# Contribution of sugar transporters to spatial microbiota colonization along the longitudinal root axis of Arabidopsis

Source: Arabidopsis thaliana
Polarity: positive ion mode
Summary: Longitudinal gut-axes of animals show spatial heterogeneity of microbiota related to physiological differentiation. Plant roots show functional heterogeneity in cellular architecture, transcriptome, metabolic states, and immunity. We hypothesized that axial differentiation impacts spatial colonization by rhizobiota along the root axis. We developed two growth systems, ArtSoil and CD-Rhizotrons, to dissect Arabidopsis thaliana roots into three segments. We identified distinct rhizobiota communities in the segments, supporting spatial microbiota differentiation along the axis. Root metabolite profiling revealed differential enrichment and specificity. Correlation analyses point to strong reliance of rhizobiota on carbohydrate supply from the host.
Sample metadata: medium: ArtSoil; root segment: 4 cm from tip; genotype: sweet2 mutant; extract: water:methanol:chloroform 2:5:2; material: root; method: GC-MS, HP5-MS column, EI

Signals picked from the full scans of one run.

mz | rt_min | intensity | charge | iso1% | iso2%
232.1 | 23.34 | 5.8e3 | - | - | -
295.0 | 23.38 | 3.2e3 | 1 | 31 | -
221.1 | 23.39 | 6.2e3 | - | - | -
369.1 | 23.39 | 2.2e3 | - | - | -
204.1 | 23.39 | 5.1e3 | - | - | -
169.0 | 23.51 | 2.9e3 | - | - | -
119.0 | 23.52 | 1.0e4 | - | - | -
97.1 | 23.52 | 8.7e3 | - | - | -
213.1 | 23.52 | 7.5e3 | 1 | 26 | -
139.1 | 23.52 | 6.5e3 | - | - | -
109.1 | 23.52 | 6.2e3 | - | - | -
215.1 | 23.52 | 5.6e3 | 1 | 25 | -
173.1 | 23.52 | 5.0e3 | - | - | -
343.1 | 23.52 | 4.7e3 | - | - | -
211.1 | 23.52 | 3.6e3 | - | - | -
155.0 | 23.52 | 3.6e3 | - | - | -
146.1 | 23.52 | 3.3e3 | - | - | -
197.0 | 23.52 | 3.0e3 | - | - | -
132.0 | 23.52 | 2.8e3 | - | - | -
469.4 | 23.52 | 2.5e3 | - | - | -
144.0 | 23.52 | 2.5e3 | - | - | -
94.1 | 23.52 | 2.3e3 | - | - | -
82.0 | 23.52 | 2.2e3 | - | - | -
394.4 | 23.52 | 1.8e4 | 1 | 33 | 9
133.0 | 23.52 | 1.8e4 | - | - | -
69.1 | 23.52 | 1.4e4 | 1 | 12 | -
81.1 | 23.52 | 1.2e4 | - | - | -
159.1 | 23.52 | 1.1e4 | - | - | -
355.3 | 23.52 | 1.0e4 | 1 | 24 | -
145.1 | 23.52 | 9.6e3 | - | - | -
131.0 | 23.52 | 8.5e3 | - | - | -
95.1 | 23.52 | 8.4e3 | - | - | -
107.1 | 23.52 | 8.1e3 | - | - | -
105.1 | 23.52 | 7.7e3 | - | - | -
161.1 | 23.52 | 6.7e3 | 1 | 21 | -
91.0 | 23.52 | 6.7e3 | - | - | -
93.0 | 23.52 | 6.7e3 | - | - | -
254.1 | 23.52 | 5.5e3 | - | - | -
143.0 | 23.52 | 5.4e3 | - | - | -
67.0 | 23.52 | 5.0e3 | - | - | -
130.0 | 23.52 | 4.9e3 | - | - | -
199.1 | 23.52 | 3.9e3 | - | - | -
372.3 | 23.52 | 3.6e3 | 1 | 34 | 16
160.1 | 23.52 | 3.4e3 | - | - | -
185.1 | 23.52 | 3.1e3 | - | - | -
137.1 | 23.52 | 3.1e3 | - | - | -
169.1 | 23.52 | 2.9e3 | - | - | -
227.1 | 23.52 | 2.9e3 | - | - | -
241.1 | 23.52 | 2.9e3 | - | - | -
344.1 | 23.52 | 2.9e3 | - | - | -
187.1 | 23.52 | 2.6e3 | - | - | -
229.1 | 23.52 | 2.5e3 | - | - | -
201.1 | 23.52 | 2.5e3 | - | - | -
351.3 | 23.52 | 7.1e3 | 1 | 39 | 30
379.3 | 23.52 | 6.7e3 | 1 | 35 | 12
121.1 | 23.52 | 6.3e3 | - | - | -
354.3 | 23.52 | 4.7e3 | - | - | -
117.0 | 23.52 | 4.6e3 | - | - | -
157.0 | 23.52 | 4.5e3 | - | - | -
123.1 | 23.52 | 4.4e3 | - | - | -
271.2 | 23.52 | 4.3e3 | 1 | 30 | -
120.0 | 23.52 | 4.2e3 | - | - | -
71.1 | 23.52 | 4.2e3 | - | - | -
189.1 | 23.52 | 3.4e3 | - | - | -
158.0 | 23.52 | 3.1e3 | - | - | -
239.1 | 23.52 | 3.1e3 | - | - | -
171.1 | 23.52 | 3.1e3 | - | - | -
243.1 | 23.52 | 3.0e3 | - | - | -
228.1 | 23.52 | 2.7e3 | - | - | -
175.0 | 23.52 | 2.7e3 | - | - | -
203.0 | 23.52 | 2.1e3 | - | - | -
106.0 | 23.52 | 2.0e3 | - | - | -
484.5 | 23.53 | 1.7e4 | 1 | 42 | 12
122.0 | 23.53 | 2.0e3 | - | - | -
395.1 | 23.67 | 3.2e3 | 1 | 30 | -
361.2 | 23.67 | 8.8e3 | 1 | 34 | 22
321.1 | 23.67 | 8.1e3 | 1 | 30 | 19
129.0 | 23.67 | 6.0e3 | - | - | -
169.1 | 23.67 | 4.2e3 | 1 | 20 | -
305.1 | 23.67 | 2.2e3 | - | - | -
450.3 | 23.68 | 8.8e3 | 1 | 44 | 23
218.1 | 23.68 | 5.8e3 | - | - | -
243.1 | 23.68 | 3.5e3 | - | - | -
393.2 | 23.68 | 1.6e4 | 1 | 39 | -
232.1 | 23.68 | 5.3e3 | - | - | -
271.0 | 23.68 | 3.8e3 | - | - | -
219.1 | 23.68 | 3.2e3 | - | - | -
205.0 | 23.69 | 3.8e3 | - | - | -
268.0 | 23.70 | 2.8e3 | - | - | -
324.9 | 23.70 | 3.1e3 | - | - | -
295.1 | 23.70 | 1.5e4 | - | - | -
267.0 | 23.70 | 7.8e3 | - | - | -
296.1 | 23.70 | 5.3e3 | - | - | -
415.0 | 23.70 | 5.0e3 | 1 | 40 | -
343.0 | 23.70 | 4.2e3 | - | - | -
505.1 | 23.70 | 3.8e3 | - | - | -
297.1 | 23.70 | 3.4e3 | 1 | 34 | -
370.1 | 23.70 | 3.4e3 | - | - | -
279.0 | 23.70 | 2.7e3 | - | - | -
206.1 | 23.70 | 2.3e3 | - | - | -
